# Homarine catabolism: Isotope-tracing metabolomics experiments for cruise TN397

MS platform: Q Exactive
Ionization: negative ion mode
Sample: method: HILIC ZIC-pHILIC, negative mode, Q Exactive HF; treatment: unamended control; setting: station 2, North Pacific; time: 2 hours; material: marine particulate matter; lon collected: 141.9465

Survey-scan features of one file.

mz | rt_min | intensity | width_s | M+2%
135.038 | 22.07 | 5.4e4 | 21 | -
112.003 | 22.07 | 4.7e4 | 9 | -
143.107 | 22.08 | 2.1e5 | 269 | -
165.077 | 22.08 | 9.4e4 | 28 | -
149.054 | 22.08 | 8.9e4 | 33 | -
112.051 | 22.08 | 4.9e4 | 32 | -
164.057 | 22.08 | 4.7e4 | 16 | -
121.003 | 22.08 | 4.4e4 | 11 | -
113.023 | 22.08 | 4.3e4 | 11 | -
218.104 | 22.08 | 3.9e4 | 8 | -
174.078 | 22.10 | 8.6e4 | 15 | -
108.027 | 22.10 | 4.2e4 | 8 | -
110.037 | 22.10 | 4.1e4 | 20 | -
156.942 | 22.11 | 6.4e4 | 64 | -
208.950 | 22.11 | 6.3e4 | 43 | -
256.947 | 22.11 | 4.9e4 | 9 | -
61.115 | 22.13 | 2.6e5 | 8 | -
160.051 | 22.13 | 2.4e5 | 30 | -
96.056 | 22.13 | 1.6e5 | 11 | -
117.020 | 22.13 | 1.2e5 | 17 | -
87.019 | 22.13 | 1.1e5 | 32 | -
153.030 | 22.13 | 8.4e4 | 49 | -
225.089 | 22.13 | 6.9e4 | 33 | -
148.062 | 22.13 | 6.3e4 | 36 | -
243.100 | 22.13 | 5.7e4 | 16 | -
158.054 | 22.13 | 5.3e4 | 9 | -
124.014 | 22.13 | 5.2e4 | 11 | -
133.051 | 22.14 | 4.1e5 | 31 | -
171.067 | 22.14 | 3.3e5 | 78 | -
147.067 | 22.14 | 2.8e5 | 78 | -
172.062 | 22.14 | 1.7e5 | 34 | -
108.056 | 22.14 | 1.5e5 | 30 | -
173.083 | 22.14 | 1.4e5 | 36 | -
135.030 | 22.14 | 1.3e5 | 30 | -
216.089 | 22.14 | 1.2e5 | 36 | -
188.057 | 22.14 | 1.1e5 | 11 | -
184.062 | 22.14 | 9.3e4 | 35 | -
180.077 | 22.14 | 6.8e4 | 72 | -
137.054 | 22.14 | 6.2e4 | 39 | -
147.056 | 22.14 | 6.0e4 | 13 | -
118.004 | 22.14 | 5.9e4 | 44 | -
99.008 | 22.14 | 5.2e4 | 62 | -
83.032 | 22.14 | 4.9e4 | 10 | -
220.084 | 22.14 | 4.7e4 | 9 | -
187.062 | 22.16 | 1.9e5 | 29 | -
186.078 | 22.16 | 1.9e5 | 71 | -
61.009 | 22.16 | 1.4e5 | 16 | -
84.027 | 22.16 | 1.3e5 | 21 | -
115.029 | 22.16 | 1.2e5 | 9 | -
228.089 | 22.16 | 8.5e4 | 18 | -
93.020 | 22.16 | 5.8e4 | 32 | -
230.105 | 22.16 | 5.7e4 | 30 | -
263.912 | 22.16 | 4.6e4 | 8 | -
146.046 | 22.16 | 4.4e4 | 8 | -
96.027 | 22.16 | 4.0e4 | 8 | -
116.024 | 22.17 | 2.5e5 | 30 | -
110.043 | 22.17 | 1.6e5 | 15 | -
134.071 | 22.17 | 1.2e5 | 47 | -
174.067 | 22.17 | 1.0e5 | 72 | -
135.067 | 22.17 | 1.0e5 | 42 | -
204.089 | 22.17 | 8.8e4 | 36 | -
162.078 | 22.17 | 7.6e4 | 52 | -
102.055 | 22.17 | 6.8e4 | 23 | -
217.073 | 22.17 | 6.6e4 | 34 | -
167.045 | 22.17 | 5.7e4 | 15 | -
196.062 | 22.17 | 5.7e4 | 29 | -
61.027 | 22.19 | 1.1e5 | 13 | -
142.040 | 22.19 | 9.2e4 | 15 | -
210.078 | 22.19 | 7.3e4 | 35 | -
200.094 | 22.19 | 6.9e4 | 35 | -
200.057 | 22.19 | 6.7e4 | 53 | -
66.017 | 22.21 | 7.2e4 | 8 | -
241.085 | 22.21 | 4.3e4 | 6 | -
96.032 | 22.21 | 3.9e4 | 6 | -
150.066 | 22.22 | 3.8e5 | 78 | -
157.051 | 22.22 | 3.7e5 | 32 | -
91.021 | 22.22 | 2.2e5 | 18 | -
133.040 | 22.22 | 2.1e5 | 46 | -
89.023 | 22.22 | 1.7e5 | 60 | -
144.056 | 22.22 | 1.7e5 | 32 | -
137.046 | 22.22 | 1.4e5 | 8 | -
172.976 | 22.22 | 8.7e4 | 35 | -
183.067 | 22.22 | 7.2e4 | 32 | -
69.016 | 22.22 | 5.6e4 | 16 | -
102.019 | 22.22 | 5.5e4 | 6 | -
103.039 | 22.22 | 4.7e4 | 21 | -
146.054 | 22.24 | 9.9e4 | 32 | -
143.070 | 22.24 | 5.7e4 | 6 | -
226.073 | 22.24 | 4.6e4 | 8 | -
283.265 | 22.25 | 3.9e4 | 8 | -
178.073 | 22.27 | 4.4e4 | 8 | -
115.003 | 22.27 | 4.1e4 | 20 | -
89.023 | 22.30 | 1.5e5 | 66 | -
61.009 | 22.30 | 1.4e5 | 15 | -
88.039 | 22.30 | 4.5e4 | 5 | -
82.048 | 22.30 | 3.9e4 | 13 | -
139.062 | 22.32 | 5.4e4 | 31 | -
123.942 | 22.32 | 3.8e4 | 19 | -
161.083 | 22.33 | 9.6e4 | 39 | -
167.057 | 22.33 | 7.3e4 | 16 | -
176.082 | 22.33 | 7.0e4 | 59 | -
192.077 | 22.33 | 4.5e4 | 11 | -
127.014 | 22.35 | 5.6e4 | 71 | -
211.074 | 22.36 | 4.0e4 | 10 | -
241.084 | 22.36 | 3.8e4 | 7 | -
191.093 | 22.38 | 7.9e4 | 77 | -
109.941 | 22.38 | 6.6e4 | 56 | -
103.029 | 22.38 | 4.4e4 | 9 | -
61.036 | 22.39 | 1.1e5 | 23 | -
158.072 | 22.39 | 7.5e4 | 70 | -
219.088 | 22.39 | 5.8e4 | 34 | -
188.954 | 22.39 | 4.5e4 | 17 | -
112.984 | 22.41 | 5.4e4 | 7 | -
133.059 | 22.42 | 1.1e5 | 38 | -
213.074 | 22.46 | 9.6e4 | 9 | -
164.082 | 22.46 | 8.2e4 | 16 | -
135.038 | 22.46 | 5.5e4 | 27 | -
102.019 | 22.46 | 4.3e4 | 13 | -
158.055 | 22.46 | 3.9e4 | 6 | -
137.035 | 22.47 | 2.7e5 | 47 | -
82.960 | 22.47 | 6.2e4 | 17 | -
232.084 | 22.47 | 5.0e4 | 6 | -
146.071 | 22.49 | 1.6e5 | 76 | -
87.019 | 22.49 | 1.3e5 | 45 | -
156.056 | 22.49 | 7.4e4 | 70 | -
124.059 | 22.49 | 6.1e4 | 5 | -
168.077 | 22.49 | 5.6e4 | 16 | -
182.056 | 22.49 | 5.3e4 | 12 | -
125.071 | 22.49 | 5.3e4 | 33 | -
153.066 | 22.49 | 4.6e4 | 13 | -
92.959 | 22.49 | 3.8e4 | 17 | -
61.009 | 22.50 | 1.3e5 | 7 | -
61.027 | 22.52 | 8.9e4 | 17 | -
256.947 | 22.52 | 4.7e4 | 12 | -
110.037 | 22.52 | 4.5e4 | 23 | -
93.045 | 22.53 | 7.3e4 | 48 | -
143.071 | 22.53 | 4.3e4 | 7 | -
113.023 | 22.53 | 3.8e4 | 10 | -
113.035 | 22.56 | 2.4e5 | 53 | -
147.030 | 22.56 | 1.4e5 | 10 | -
199.062 | 22.56 | 7.2e4 | 23 | -
108.044 | 22.56 | 6.0e4 | 14 | -
146.046 | 22.56 | 6.0e4 | 27 | -
155.036 | 22.56 | 5.7e4 | 13 | -
99.055 | 22.56 | 5.2e4 | 40 | -
170.047 | 22.56 | 3.8e4 | 20 | -
272.924 | 22.56 | 3.8e4 | 6 | -
149.046 | 22.58 | 3.0e5 | 77 | -
162.067 | 22.58 | 3.0e5 | 77 | -
189.078 | 22.58 | 2.2e5 | 78 | -
123.019 | 22.58 | 1.7e5 | 42 | -
198.078 | 22.58 | 1.1e5 | 34 | -
176.057 | 22.58 | 7.5e4 | 7 | -
203.093 | 22.58 | 6.6e4 | 81 | -
190.062 | 22.58 | 5.4e4 | 20 | -
176.065 | 22.58 | 4.2e4 | 15 | -
193.973 | 22.58 | 4.1e4 | 8 | -
151.050 | 22.59 | 1.2e5 | 16 | -
79.029 | 22.59 | 1.1e5 | 28 | -
92.032 | 22.59 | 1.0e5 | 33 | -
192.077 | 22.59 | 5.7e4 | 12 | -
148.062 | 22.59 | 5.4e4 | 7 | -
164.057 | 22.59 | 4.7e4 | 7 | -
82.048 | 22.59 | 3.7e4 | 6 | -
177.078 | 22.61 | 2.0e5 | 23 | -
205.073 | 22.61 | 9.5e4 | 33 | -
207.088 | 22.61 | 5.3e4 | 46 | -
117.020 | 22.63 | 1.2e5 | 21 | -
153.041 | 22.63 | 4.1e4 | 11 | -
61.009 | 22.64 | 1.7e5 | 9 | -
132.019 | 22.64 | 8.7e4 | 38 | -
146.054 | 22.64 | 7.3e4 | 37 | -
157.011 | 22.64 | 6.1e4 | 131 | -
93.020 | 22.64 | 4.9e4 | 12 | -
173.046 | 22.66 | 1.9e5 | 57 | -
96.056 | 22.66 | 1.7e5 | 35 | -
104.024 | 22.66 | 1.3e5 | 23 | -
200.094 | 22.66 | 8.2e4 | 29 | -
168.041 | 22.66 | 8.1e4 | 23 | -
178.073 | 22.66 | 6.9e4 | 26 | -
230.105 | 22.66 | 6.3e4 | 20 | -
181.073 | 22.66 | 6.0e4 | 24 | -
124.014 | 22.66 | 4.8e4 | 6 | -
226.073 | 22.66 | 4.6e4 | 16 | -
111.055 | 22.67 | 4.3e5 | 78 | -
69.008 | 22.67 | 3.3e5 | 68 | -
161.046 | 22.67 | 2.3e5 | 77 | -
80.024 | 22.67 | 5.9e4 | 20 | -
139.014 | 22.67 | 5.6e4 | 19 | -
218.068 | 22.67 | 4.5e4 | 9 | -
156.041 | 22.69 | 5.8e4 | 38 | -
180.041 | 22.69 | 4.4e4 | 33 | -
126.066 | 22.69 | 4.2e4 | 12 | -
135.982 | 22.70 | 4.3e4 | 11 | -
172.051 | 22.72 | 7.3e4 | 59 | -
143.035 | 22.72 | 7.1e4 | 45 | -
199.170 | 22.72 | 4.0e4 | 9 | -
110.043 | 22.73 | 1.8e5 | 15 | -
213.074 | 22.73 | 8.6e4 | 12 | -
196.062 | 22.73 | 8.5e4 | 30 | -
112.003 | 22.73 | 6.0e4 | 33 | -
69.016 | 22.73 | 5.8e4 | 38 | -
112.985 | 22.73 | 5.8e4 | 20 | -
182.057 | 22.73 | 5.3e4 | 28 | -
115.006 | 22.73 | 4.9e4 | 36 | -
153.066 | 22.73 | 4.4e4 | 20 | -
67.029 | 22.75 | 2.5e5 | 78 | -
146.035 | 22.75 | 2.4e5 | 24 | -
127.050 | 22.75 | 2.0e5 | 18 | -
166.061 | 22.75 | 1.9e5 | 32 | -
139.050 | 22.75 | 1.9e5 | 35 | -
94.004 | 22.75 | 1.5e5 | 30 | -
150.030 | 22.75 | 1.5e5 | 51 | -
100.039 | 22.75 | 1.4e5 | 102 | -
190.073 | 22.75 | 1.4e5 | 14 | -
201.078 | 22.75 | 1.2e5 | 31 | -
151.062 | 22.75 | 1.2e5 | 25 | -
160.062 | 22.75 | 1.1e5 | 15 | -
214.080 | 22.75 | 9.0e4 | 11 | -
95.060 | 22.75 | 7.7e4 | 56 | -
123.038 | 22.75 | 7.1e4 | 34 | -
139.062 | 22.75 | 6.1e4 | 23 | -
143.045 | 22.75 | 5.0e4 | 15 | -
125.035 | 22.77 | 3.8e5 | 83 | -
76.003 | 22.77 | 2.3e5 | 66 | -
117.020 | 22.77 | 1.2e5 | 20 | -
177.041 | 22.77 | 7.3e4 | 25 | -
226.862 | 22.77 | 5.4e4 | 30 | -
220.084 | 22.77 | 5.4e4 | 17 | -
96.032 | 22.77 | 5.3e4 | 28 | -
218.068 | 22.77 | 5.2e4 | 20 | -
121.003 | 22.77 | 4.2e4 | 8 | -
109.003 | 22.78 | 5.7e4 | 9 | -
73.016 | 22.80 | 3.3e5 | 13 | -
98.035 | 22.80 | 1.7e5 | 40 | -
135.055 | 22.80 | 1.5e5 | 78 | -
179.057 | 22.80 | 1.3e5 | 23 | -
193.073 | 22.80 | 1.1e5 | 24 | -
121.040 | 22.81 | 4.1e5 | 82 | -
114.019 | 22.81 | 2.2e5 | 57 | -
138.030 | 22.81 | 2.2e5 | 9 | -
84.019 | 22.81 | 2.1e5 | 23 | -
120.019 | 22.81 | 1.6e5 | 41 | -
108.039 | 22.81 | 1.1e5 | 20 | -
167.057 | 22.81 | 6.3e4 | 43 | -
136.014 | 22.81 | 6.0e4 | 37 | -
147.056 | 22.81 | 5.8e4 | 42 | -
230.105 | 22.81 | 5.3e4 | 17 | -
61.036 | 22.83 | 8.8e4 | 19 | -
61.027 | 22.83 | 8.4e4 | 23 | -
93.028 | 22.83 | 6.9e4 | 66 | -
123.067 | 22.83 | 4.3e4 | 11 | -
109.941 | 22.83 | 3.8e4 | 12 | -
110.043 | 22.84 | 1.3e5 | 20 | -
141.066 | 22.84 | 5.3e4 | 36 | -
61.017 | 22.86 | 4.1e5 | 9 | -
152.046 | 22.86 | 2.4e5 | 47 | -
169.051 | 22.86 | 5.9e4 | 20 | -
244.084 | 22.86 | 3.8e4 | 7 | -
99.019 | 22.87 | 4.3e5 | 83 | -
202.073 | 22.87 | 1.4e5 | 25 | -
119.060 | 22.87 | 1.0e5 | 79 | -
165.041 | 22.87 | 6.6e4 | 20 | -
96.044 | 22.87 | 6.1e4 | 37 | -
217.073 | 22.87 | 5.9e4 | 18 | -
155.036 | 22.87 | 4.8e4 | 11 | -
132.039 | 22.87 | 4.6e4 | 26 | -
94.029 | 22.89 | 2.3e5 | 82 | -
141.030 | 22.89 | 8.7e4 | 37 | -
176.057 | 22.89 | 7.2e4 | 18 | -
112.051 | 22.89 | 5.4e4 | 21 | -
61.009 | 22.90 | 1.3e5 | 8 | -
135.019 | 22.90 | 9.6e4 | 20 | -
185.046 | 22.90 | 6.1e4 | 29 | -
61.027 | 22.92 | 9.4e4 | 4 | -
214.081 | 22.92 | 6.1e4 | 11 | -
61.004 | 22.95 | 7.0e4 | 15 | -
144.019 | 22.97 | 4.8e4 | 17 | -
138.030 | 22.98 | 1.9e5 | 15 | -
191.057 | 22.98 | 1.1e5 | 23 | -
61.027 | 22.98 | 9.9e4 | 8 | -
149.035 | 22.98 | 9.1e4 | 12 | -
190.062 | 22.98 | 5.9e4 | 15 | -
180.041 | 22.98 | 5.4e4 | 10 | -
124.039 | 22.98 | 4.7e4 | 10 | -
163.051 | 22.98 | 4.1e4 | 7 | -
118.040 | 23.00 | 4.1e5 | 6 | -
119.024 | 23.00 | 3.2e5 | 33 | -
137.035 | 23.00 | 3.0e5 | 36 | -
164.046 | 23.00 | 2.2e5 | 30 | -
120.019 | 23.00 | 1.8e5 | 4 | -
154.061 | 23.00 | 1.2e5 | 30 | -
176.046 | 23.00 | 1.0e5 | 23 | -
159.030 | 23.00 | 1.0e5 | 6 | -
135.038 | 23.00 | 6.2e4 | 24 | -
118.004 | 23.00 | 5.9e4 | 11 | -
190.918 | 23.00 | 4.6e4 | 8 | -
93.019 | 23.00 | 4.3e4 | 19 | -
82.960 | 23.03 | 4.9e4 | 38 | -
114.055 | 23.03 | 4.0e4 | 6 | -
135.982 | 23.07 | 4.2e4 | 49 | -
166.952 | 23.12 | 4.0e4 | 7 | -
61.998 | 23.22 | 8.4e4 | 12 | -
68.024 | 23.22 | 4.9e4 | 17 | -
250.922 | 23.22 | 4.2e4 | 8 | -
256.947 | 23.22 | 4.1e4 | 9 | -
134.981 | 23.23 | 2.6e5 | 118 | -
61.027 | 23.23 | 7.4e4 | 17 | -
228.070 | 23.23 | 6.3e4 | 53 | -
264.911 | 23.25 | 3.7e4 | 8 | -
153.066 | 23.28 | 4.1e4 | 6 | -
214.081 | 23.31 | 7.6e4 | 19 | -
174.940 | 23.32 | 5.4e4 | 33 | -
187.930 | 23.32 | 4.7e4 | 15 | -
76.997 | 23.32 | 3.9e4 | 13 | -
61.115 | 23.34 | 2.4e5 | 9 | -
191.975 | 23.34 | 8.3e4 | 38 | -
160.062 | 23.34 | 6.2e4 | 8 | -
61.004 | 23.34 | 6.0e4 | 6 | -
137.054 | 23.34 | 5.2e4 | 13 | -
135.067 | 23.34 | 4.5e4 | 10 | -
107.037 | 23.34 | 4.1e4 | 6 | -
180.077 | 23.34 | 4.0e4 | 4 | -
93.045 | 23.34 | 3.8e4 | 11 | -
207.953 | 23.39 | 6.1e4 | 31 | -
263.912 | 23.43 | 4.9e4 | 29 | -
180.041 | 23.43 | 3.9e4 | 9 | -
117.928 | 23.46 | 4.4e4 | 38 | -
61.017 | 23.48 | 3.6e5 | 9 | -
61.115 | 23.48 | 2.3e5 | 12 | -
88.003 | 23.49 | 1.4e5 | 110 | -
227.058 | 23.51 | 4.6e4 | 9 | -
61.009 | 23.52 | 1.2e5 | 10 | -
129.030 | 23.54 | 1.2e5 | 28 | -
192.077 | 23.54 | 4.1e4 | 7 | -
120.971 | 23.56 | 4.6e4 | 20 | -
96.976 | 23.56 | 4.5e4 | 34 | -
117.003 | 23.56 | 3.8e4 | 16 | -
61.001 | 23.59 | 3.1e5 | 7 | -
99.019 | 23.63 | 4.4e5 | 11 | -
119.035 | 23.65 | 5.5e4 | 7 | -
217.073 | 23.66 | 4.3e4 | 7 | -
172.007 | 23.66 | 3.7e4 | 7 | -
115.003 | 23.68 | 3.9e4 | 20 | -
191.093 | 23.68 | 3.9e4 | 26 | -
110.037 | 23.68 | 3.8e4 | 14 | -
115.006 | 23.69 | 3.9e4 | 6 | -
216.089 | 23.71 | 6.0e4 | 22 | -
126.038 | 23.71 | 4.7e4 | 9 | -
199.062 | 23.71 | 4.3e4 | 5 | -
220.084 | 23.71 | 4.0e4 | 5 | -
232.084 | 23.71 | 4.0e4 | 6 | -
125.071 | 23.71 | 3.7e4 | 15 | -
96.959 | 23.73 | 2.6e5 | 4 | -
61.009 | 23.73 | 1.0e5 | 12 | -
123.030 | 23.73 | 7.4e4 | 12 | -
160.062 | 23.73 | 6.4e4 | 46 | -
124.039 | 23.73 | 4.9e4 | 11 | -
144.975 | 23.73 | 4.2e4 | 17 | -
146.054 | 23.73 | 4.2e4 | 8 | -
131.991 | 23.73 | 4.1e4 | 13 | -
96.976 | 23.74 | 5.4e4 | 6 | -
99.044 | 23.77 | 5.5e4 | 19 | -
61.037 | 23.79 | 5.6e4 | 9 | -
61.027 | 23.80 | 8.8e4 | 57 | -
112.014 | 23.80 | 8.0e4 | 20 | -
199.062 | 23.82 | 4.0e4 | 9 | -
207.088 | 23.83 | 5.5e4 | 7 | -
151.025 | 23.83 | 4.8e4 | 9 | -
87.027 | 23.83 | 4.0e4 | 15 | -
172.051 | 23.85 | 5.2e4 | 23 | -
192.077 | 23.85 | 4.8e4 | 15 | -
118.004 | 23.85 | 3.8e4 | 8 | -
200.057 | 23.86 | 4.7e4 | 12 | -
112.039 | 23.88 | 1.6e5 | 31 | -
95.060 | 23.88 | 5.2e4 | 25 | -
92.974 | 23.88 | 3.8e4 | 13 | -
61.002 | 23.90 | 2.7e5 | 6 | -
146.071 | 23.90 | 6.9e4 | 22 | -
61.017 | 23.91 | 4.3e5 | 16 | -
129.030 | 23.91 | 1.6e5 | 20 | -
190.918 | 23.91 | 5.1e4 | 69 | -
99.988 | 23.91 | 4.3e4 | 7 | -
211.912 | 23.91 | 3.7e4 | 7 | -
168.077 | 23.93 | 5.9e4 | 11 | -
207.052 | 23.94 | 6.7e4 | 14 | -
138.914 | 23.94 | 5.0e4 | 49 | -
153.041 | 23.94 | 4.0e4 | 29 | -
120.971 | 23.96 | 5.3e4 | 29 | -
117.045 | 23.96 | 5.1e4 | 28 | -
139.062 | 23.97 | 4.8e4 | 32 | -
158.016 | 23.97 | 4.1e4 | 6 | -
146.055 | 23.97 | 4.0e4 | 4 | -
171.040 | 23.97 | 4.0e4 | 8 | -
114.019 | 23.99 | 3.7e5 | 35 | -
61.009 | 23.99 | 1.5e5 | 15 | -
214.080 | 23.99 | 6.7e4 | 20 | -
115.029 | 23.99 | 5.6e4 | 31 | -
227.058 | 23.99 | 5.1e4 | 25 | -
204.089 | 23.99 | 4.2e4 | 11 | -
